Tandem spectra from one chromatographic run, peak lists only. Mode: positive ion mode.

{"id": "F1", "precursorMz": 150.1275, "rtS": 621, "peak_list": [[150.128, 999], [128.020, 438], [89.060, 307], [100.025, 196], [146.032, 123], [105.004, 108], [118.035, 82], [86.993, 65], [134.060, 63], [82.015, 45], [110.010, 44], [148.114, 40], [129.023, 37], [68.983, 18], [135.106, 18], [101.026, 11], [123.015, 11], [73.066, 11]]}

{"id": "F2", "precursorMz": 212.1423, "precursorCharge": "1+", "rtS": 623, "peak_list": [[88.953, 999], [212.143, 659], [84.960, 567], [147.990, 213], [106.965, 161], [88.077, 161], [143.997, 161], [129.981, 112], [86.957, 80], [87.957, 79], [102.971, 60], [86.965, 51], [135.119, 41], [83.087, 41], [125.988, 38], [124.975, 27], [89.061, 26], [119.087, 26]]}

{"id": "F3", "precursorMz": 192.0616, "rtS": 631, "peak_list": [[128.019, 999], [146.030, 243], [100.025, 168], [129.022, 155], [110.010, 125], [151.035, 117], [130.019, 108], [86.994, 83], [105.005, 74], [82.015, 63], [59.050, 58], [118.035, 55], [147.033, 41], [68.984, 32], [148.027, 25], [102.023, 23]]}

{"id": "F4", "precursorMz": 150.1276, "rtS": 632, "peak_list": [[150.128, 999], [128.019, 508], [89.060, 336], [100.025, 207], [105.004, 135], [146.030, 132], [86.993, 85], [118.035, 76], [134.060, 67], [82.015, 64], [148.114, 57], [110.010, 53], [68.983, 36], [135.106, 36], [129.021, 36], [73.066, 17], [101.027, 16]]}

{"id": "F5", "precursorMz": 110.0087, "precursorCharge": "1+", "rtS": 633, "peak_list": [[108.081, 999], [69.046, 244], [70.066, 187], [67.055, 126]]}

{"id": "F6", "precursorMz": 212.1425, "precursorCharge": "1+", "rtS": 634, "peak_list": [[88.953, 999], [212.143, 719], [84.960, 530], [88.076, 248], [147.992, 175], [106.964, 165], [143.999, 136], [125.988, 104], [129.981, 98], [86.957, 95], [102.972, 89], [171.151, 87], [135.118, 39], [86.965, 36], [87.957, 36], [195.125, 30], [145.993, 24], [170.098, 22]]}

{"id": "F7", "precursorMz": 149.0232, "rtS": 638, "peak_list": [[123.965, 999], [128.019, 402], [64.928, 210], [89.060, 164], [100.025, 164], [146.030, 89], [105.004, 84], [149.026, 82], [118.037, 67], [124.969, 66], [105.956, 60], [135.106, 53], [146.982, 46], [82.015, 45], [86.994, 35], [87.045, 27], [110.010, 26]]}

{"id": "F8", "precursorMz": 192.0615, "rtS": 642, "peak_list": [[128.019, 999], [146.032, 238], [129.022, 171], [100.025, 167], [110.010, 134], [130.019, 126], [151.035, 114], [105.005, 70], [86.994, 69], [82.014, 60], [118.035, 54], [59.051, 51], [147.033, 36], [68.984, 33], [148.030, 28], [111.012, 21], [101.027, 21]]}

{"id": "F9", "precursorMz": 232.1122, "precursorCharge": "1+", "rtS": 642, "peak_list": [[232.113, 999], [144.045, 590], [145.048, 61], [69.071, 32], [116.051, 22]]}

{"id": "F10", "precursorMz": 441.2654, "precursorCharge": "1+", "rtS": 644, "peak_list": [[232.113, 999], [233.117, 157], [379.182, 114], [144.046, 78], [232.092, 55], [380.186, 41], [232.081, 34]]}

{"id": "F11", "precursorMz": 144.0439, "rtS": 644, "peak_list": [[121.966, 999], [79.019, 368], [88.024, 279], [144.044, 277], [62.930, 168], [70.013, 91], [103.956, 82], [56.966, 52], [97.029, 25], [122.970, 20]]}

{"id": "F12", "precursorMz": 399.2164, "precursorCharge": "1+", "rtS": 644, "peak_list": [[233.116, 999], [232.113, 630], [234.120, 175], [144.044, 131], [145.048, 94], [380.185, 74], [233.095, 51], [233.084, 40], [232.092, 35], [232.081, 25], [381.188, 23]]}

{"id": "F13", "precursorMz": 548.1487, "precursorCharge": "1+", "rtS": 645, "peak_list": [[418.190, 999], [419.193, 345], [502.142, 305], [503.157, 98]]}

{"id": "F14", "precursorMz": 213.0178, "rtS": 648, "peak_list": [[88.953, 999], [84.960, 613], [147.990, 268], [143.997, 195], [88.077, 194], [129.980, 183], [106.965, 172], [125.988, 119], [102.972, 107], [195.124, 41], [114.056, 37], [95.087, 36], [171.151, 35], [109.066, 28], [129.973, 27], [135.118, 27], [210.131, 26], [107.088, 22]]}

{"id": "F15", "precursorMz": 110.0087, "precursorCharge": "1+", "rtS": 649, "peak_list": [[108.082, 999], [70.066, 254], [69.046, 203], [62.002, 97]]}

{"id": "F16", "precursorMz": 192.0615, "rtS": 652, "peak_list": [[128.019, 999], [146.030, 205], [129.020, 150], [100.025, 137], [110.009, 129], [130.019, 107], [151.035, 99], [86.994, 69], [105.004, 69], [82.015, 57], [59.050, 55], [118.035, 47], [147.033, 28], [68.984, 27], [148.029, 26], [101.027, 22]]}

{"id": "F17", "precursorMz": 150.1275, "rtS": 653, "peak_list": [[150.128, 999], [128.019, 497], [89.060, 320], [100.025, 198], [146.030, 124], [105.004, 111], [118.035, 90], [86.994, 76], [82.015, 66], [134.062, 53], [110.011, 51], [68.984, 46], [148.114, 42], [129.022, 42], [123.015, 18], [87.005, 13], [123.041, 10]]}

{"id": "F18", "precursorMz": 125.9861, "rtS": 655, "peak_list": [[124.087, 999], [84.961, 39], [83.061, 39], [81.071, 31], [124.040, 28]]}

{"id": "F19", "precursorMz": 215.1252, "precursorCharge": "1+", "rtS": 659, "peak_list": [[215.126, 999], [181.125, 137], [88.077, 69], [155.072, 67], [84.961, 65], [92.951, 60], [157.815, 32], [111.046, 29], [84.873, 28], [213.165, 28], [188.182, 27], [151.990, 26]]}

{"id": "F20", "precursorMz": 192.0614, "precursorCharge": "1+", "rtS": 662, "peak_list": [[128.019, 999], [100.025, 228], [146.030, 214], [129.021, 161], [110.009, 123], [86.994, 122], [105.004, 118], [151.035, 109], [130.018, 104], [82.014, 86], [59.050, 69], [118.035, 66], [68.984, 45], [147.031, 34], [101.027, 33], [102.022, 28], [152.039, 24], [148.029, 21]]}

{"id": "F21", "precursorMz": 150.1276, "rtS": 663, "peak_list": [[150.128, 999], [128.020, 245], [89.060, 229], [100.025, 101], [146.030, 70], [105.004, 61], [148.114, 47], [118.035, 41], [134.060, 38], [86.994, 28], [82.015, 26], [135.106, 26], [110.010, 25], [129.021, 10], [68.983, 10], [123.015, 10], [101.026, 8], [134.097, 8]]}

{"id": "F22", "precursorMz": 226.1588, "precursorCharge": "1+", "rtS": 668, "peak_list": [[90.977, 999], [226.159, 638], [117.981, 144], [158.966, 83], [116.973, 71], [95.087, 50], [119.977, 46], [161.971, 41], [84.961, 36], [163.967, 36], [100.113, 35], [81.071, 31], [221.017, 24], [74.906, 24], [129.069, 20]]}

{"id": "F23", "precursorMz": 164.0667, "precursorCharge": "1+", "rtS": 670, "peak_list": [[100.025, 999], [162.128, 615], [118.035, 470], [124.087, 375], [148.077, 242], [82.015, 220], [59.050, 210], [102.023, 64], [101.026, 58], [82.011, 52], [141.053, 52], [142.942, 49], [89.061, 48]]}

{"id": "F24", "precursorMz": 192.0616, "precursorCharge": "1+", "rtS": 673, "peak_list": [[128.019, 999], [100.025, 225], [146.030, 203], [129.022, 168], [151.035, 135], [110.010, 131], [86.994, 112], [130.019, 108], [105.004, 104], [59.050, 94], [82.015, 75], [118.035, 69], [68.984, 46], [152.038, 28], [102.023, 26], [148.029, 26], [111.011, 25], [147.033, 23]]}

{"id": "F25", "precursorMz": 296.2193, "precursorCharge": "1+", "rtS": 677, "peak_list": [[296.220, 999], [90.978, 122], [95.050, 49], [149.025, 36], [158.966, 29], [279.236, 29], [143.865, 22]]}

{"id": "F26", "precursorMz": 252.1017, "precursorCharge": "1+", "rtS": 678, "peak_list": [[192.081, 999], [193.089, 916], [220.076, 260], [59.051, 166], [194.094, 160], [92.118, 155], [208.115, 84], [165.072, 81], [101.061, 49], [221.081, 47], [250.183, 41], [98.986, 39], [209.117, 37], [161.189, 36], [151.917, 34], [56.081, 31]]}

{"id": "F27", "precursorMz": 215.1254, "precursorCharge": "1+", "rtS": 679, "peak_list": [[215.126, 999], [213.146, 156], [88.077, 58], [181.124, 57], [92.118, 43], [186.827, 42], [91.057, 37]]}

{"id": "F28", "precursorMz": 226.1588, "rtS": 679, "peak_list": [[90.977, 999], [226.159, 711], [117.980, 173], [161.972, 85], [95.087, 69], [119.977, 64], [158.966, 63], [116.973, 55], [92.118, 37], [100.113, 26], [81.071, 24], [175.151, 21], [115.965, 20]]}

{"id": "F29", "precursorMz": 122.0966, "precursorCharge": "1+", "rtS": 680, "peak_list": [[122.097, 999], [79.055, 6]]}

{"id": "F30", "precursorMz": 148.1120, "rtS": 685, "peak_list": [[123.965, 999], [148.112, 316], [64.928, 222], [105.956, 55], [124.970, 27], [135.105, 20]]}

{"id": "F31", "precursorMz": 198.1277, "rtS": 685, "peak_list": [[198.128, 999], [74.097, 621], [90.977, 406], [100.076, 248], [158.156, 84], [83.087, 25], [95.087, 24], [72.046, 22], [69.071, 21], [92.120, 21], [124.160, 20], [95.890, 18]]}

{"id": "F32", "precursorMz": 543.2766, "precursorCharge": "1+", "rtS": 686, "peak_list": [[232.113, 999], [89.061, 205], [379.180, 163], [133.088, 156], [233.120, 150], [327.208, 110], [92.117, 46], [232.093, 42], [144.046, 35], [351.851, 29], [447.672, 27], [233.097, 25], [518.168, 23], [150.155, 22], [303.118, 21]]}

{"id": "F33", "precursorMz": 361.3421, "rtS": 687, "peak_list": [[90.977, 999], [226.951, 278], [158.964, 266], [298.280, 180], [95.087, 57], [92.117, 51], [321.245, 50], [280.267, 48], [109.103, 48], [287.925, 40], [83.087, 39], [70.075, 36], [56.987, 30], [55.056, 29]]}

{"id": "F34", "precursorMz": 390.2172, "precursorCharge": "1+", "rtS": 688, "peak_list": [[149.023, 999], [226.126, 635], [71.087, 111], [227.128, 50], [150.029, 43], [57.071, 40], [144.047, 39], [356.707, 34], [55.055, 30], [138.046, 29], [83.982, 28], [158.061, 28]]}

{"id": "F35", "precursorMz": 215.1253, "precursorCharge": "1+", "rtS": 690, "peak_list": [[215.125, 999], [213.148, 317], [88.077, 81], [173.083, 64], [181.123, 62], [92.117, 60], [90.114, 48]]}

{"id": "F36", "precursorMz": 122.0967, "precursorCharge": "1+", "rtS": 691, "peak_list": [[122.097, 999]]}

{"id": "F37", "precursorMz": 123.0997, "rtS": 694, "peak_list": [[123.101, 999], [83.062, 175], [79.056, 47]]}

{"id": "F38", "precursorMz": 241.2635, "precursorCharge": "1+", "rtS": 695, "peak_list": [[241.264, 999], [90.978, 146], [92.118, 136], [69.071, 101], [59.050, 96], [89.061, 85], [57.071, 61]]}

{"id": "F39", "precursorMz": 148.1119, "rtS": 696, "peak_list": [[123.965, 999], [148.112, 292], [64.928, 206], [105.955, 70], [124.970, 28], [135.106, 23]]}

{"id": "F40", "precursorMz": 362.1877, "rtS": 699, "peak_list": [[90.977, 999], [147.080, 817], [158.964, 363], [226.951, 245], [151.096, 168], [89.061, 117], [92.117, 54], [148.085, 53], [197.192, 52], [119.087, 31]]}

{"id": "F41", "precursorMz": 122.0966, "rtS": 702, "peak_list": [[122.097, 999], [83.061, 10]]}

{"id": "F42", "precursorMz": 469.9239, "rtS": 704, "peak_list": [[129.988, 999], [89.060, 733], [239.149, 705], [265.963, 541], [90.978, 481], [133.086, 307], [158.966, 264], [226.955, 183], [197.977, 130], [240.156, 77], [90.064, 62], [151.098, 57], [177.114, 57], [283.178, 48], [85.999, 43], [432.787, 39], [436.234, 38], [178.152, 35]]}

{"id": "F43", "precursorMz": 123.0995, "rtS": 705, "peak_list": [[123.101, 999], [83.061, 323]]}

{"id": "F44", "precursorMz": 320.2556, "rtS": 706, "peak_list": [[184.889, 999], [107.072, 158], [89.061, 155], [102.926, 96], [172.034, 95]]}

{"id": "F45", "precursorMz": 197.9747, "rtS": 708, "peak_list": [[90.977, 999], [74.097, 290], [100.076, 99], [62.983, 75], [129.989, 45], [158.156, 25]]}

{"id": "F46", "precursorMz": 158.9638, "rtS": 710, "peak_list": [[90.977, 999], [72.082, 124]]}

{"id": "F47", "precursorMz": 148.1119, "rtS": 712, "peak_list": [[123.965, 999], [148.112, 459], [64.928, 203], [105.954, 69], [135.106, 55]]}

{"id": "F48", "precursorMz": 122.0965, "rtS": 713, "peak_list": [[122.097, 999], [83.062, 7]]}

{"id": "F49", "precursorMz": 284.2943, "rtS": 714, "peak_list": [[60.082, 999], [74.098, 938], [57.071, 840], [71.087, 797], [54.064, 629]]}

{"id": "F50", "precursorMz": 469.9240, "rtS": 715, "peak_list": [[129.988, 999], [90.977, 722], [89.061, 609], [265.963, 505], [158.966, 285], [133.088, 282], [239.152, 213], [197.978, 121], [226.954, 108], [283.179, 88], [92.120, 65], [327.207, 57]]}

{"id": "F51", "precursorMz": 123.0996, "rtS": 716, "peak_list": [[123.101, 999], [83.061, 356]]}

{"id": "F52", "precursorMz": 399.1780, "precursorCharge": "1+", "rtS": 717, "peak_list": [[296.295, 999], [297.298, 229], [397.323, 191], [399.179, 180], [95.017, 109], [69.046, 79], [296.264, 51], [57.071, 39], [81.071, 39], [71.087, 34], [310.316, 32], [95.086, 32], [92.116, 28], [69.071, 27], [85.102, 22], [183.137, 21], [83.086, 20]]}

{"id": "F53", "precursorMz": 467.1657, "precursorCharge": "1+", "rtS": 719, "peak_list": [[399.179, 999], [89.060, 392], [133.087, 228], [400.188, 211], [142.941, 208], [239.153, 207], [283.179, 125], [247.147, 58], [84.886, 54], [64.029, 43]]}

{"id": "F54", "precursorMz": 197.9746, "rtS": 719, "peak_list": [[90.977, 999], [74.097, 272], [62.983, 85], [100.076, 85], [129.989, 59]]}

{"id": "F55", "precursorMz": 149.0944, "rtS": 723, "peak_list": [[67.030, 999], [108.069, 311], [107.061, 73], [149.094, 47], [68.033, 37], [68.050, 34], [66.035, 28], [109.076, 24], [109.064, 22], [69.045, 20]]}

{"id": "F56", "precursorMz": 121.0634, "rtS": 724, "peak_list": [[82.053, 999], [81.045, 270], [79.030, 215], [121.064, 97], [54.035, 49], [95.061, 47], [93.045, 44], [80.038, 30]]}

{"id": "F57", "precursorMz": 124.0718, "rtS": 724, "peak_list": [[82.053, 999], [83.061, 307], [83.057, 62], [122.073, 37], [81.046, 20]]}

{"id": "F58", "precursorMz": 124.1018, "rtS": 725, "peak_list": [[82.053, 999], [83.062, 277], [83.057, 66], [84.057, 36]]}

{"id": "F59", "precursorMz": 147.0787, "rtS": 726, "peak_list": [[67.030, 999], [108.069, 376], [147.079, 100], [107.061, 80], [105.045, 42], [66.035, 31], [68.050, 29]]}

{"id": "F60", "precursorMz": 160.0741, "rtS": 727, "peak_list": [[120.056, 999], [79.030, 493], [68.050, 285], [93.045, 278], [121.065, 81], [138.066, 64], [66.035, 45], [134.071, 33], [160.075, 29], [96.045, 21], [119.061, 21]]}

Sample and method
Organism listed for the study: Law enforcement seizures, Powder
Material: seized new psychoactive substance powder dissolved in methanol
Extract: methanol
Project: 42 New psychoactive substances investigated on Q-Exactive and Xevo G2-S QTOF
